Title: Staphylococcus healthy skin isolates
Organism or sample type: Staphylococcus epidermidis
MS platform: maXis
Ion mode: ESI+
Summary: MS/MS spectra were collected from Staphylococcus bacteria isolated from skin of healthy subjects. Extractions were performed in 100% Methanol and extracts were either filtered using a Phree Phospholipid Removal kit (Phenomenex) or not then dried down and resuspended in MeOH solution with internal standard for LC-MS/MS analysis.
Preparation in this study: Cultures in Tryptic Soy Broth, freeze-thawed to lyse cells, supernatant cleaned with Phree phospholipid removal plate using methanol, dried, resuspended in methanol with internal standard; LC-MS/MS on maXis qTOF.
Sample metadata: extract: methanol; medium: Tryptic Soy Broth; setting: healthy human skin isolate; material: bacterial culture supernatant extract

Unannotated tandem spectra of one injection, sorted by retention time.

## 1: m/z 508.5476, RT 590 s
{508.546, 100}
{506.318, 7}
{493.425, 5}
{473.939, 5}
{473.236, 8}
{460.130, 9}
{439.082, 6}
{438.238, 4}
{425.193, 4}
{422.351, 7}
{419.037, 8}
{407.417, 8}
{371.134, 7}
{317.221, 6}
{299.278, 9}
{284.278, 8}
{283.250, 6}
{282.263, 7}
{263.133, 7}
{256.261, 16}
{254.257, 16}
{189.013, 7}
{183.208, 5}
{180.104, 8}
{109.106, 8}
{101.054, 8}
{98.094, 11}
{86.099, 4}

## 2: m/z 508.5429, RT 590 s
{508.546, 100}
{506.995, 5}
{506.512, 4}
{469.917, 6}
{465.325, 5}
{460.911, 8}
{445.888, 5}
{421.348, 6}
{343.116, 8}
{299.305, 7}
{299.122, 6}
{284.294, 3}
{282.289, 12}
{278.176, 6}
{256.268, 8}
{254.255, 22}
{254.230, 6}
{233.043, 6}
{227.117, 7}
{226.226, 8}
{129.051, 8}

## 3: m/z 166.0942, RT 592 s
{166.097, 100}
{148.077, 5}
{124.084, 17}
{120.078, 15}

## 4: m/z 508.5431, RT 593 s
{508.539, 100}
{492.558, 4}
{449.055, 7}
{416.140, 3}
{361.327, 7}
{327.367, 10}
{319.235, 9}
{312.321, 8}
{297.008, 6}
{284.291, 5}
{283.280, 9}
{282.270, 7}
{267.072, 6}
{256.251, 16}
{242.049, 14}
{209.114, 9}
{197.129, 7}
{154.081, 10}
{132.105, 8}

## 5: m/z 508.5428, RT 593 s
{508.543, 100}
{500.476, 14}
{410.681, 6}
{349.194, 11}
{257.271, 9}
{256.252, 14}
{250.162, 11}
{241.888, 17}
{211.040, 12}
{195.090, 10}
{154.089, 9}
{99.086, 15}

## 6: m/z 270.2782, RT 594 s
{270.275, 100}
{253.131, 14}
{251.199, 14}
{232.985, 7}
{211.145, 14}
{176.070, 16}
{143.056, 11}

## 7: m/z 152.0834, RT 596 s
{152.126, 62}
{152.082, 40}
{151.125, 100}
{151.092, 35}
{151.075, 30}

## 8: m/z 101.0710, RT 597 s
{101.071, 100}
{100.112, 25}

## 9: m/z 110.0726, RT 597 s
{110.070, 100}
{105.007, 10}
{100.013, 17}
{99.994, 14}
{97.952, 12}
{97.008, 35}
{87.005, 17}
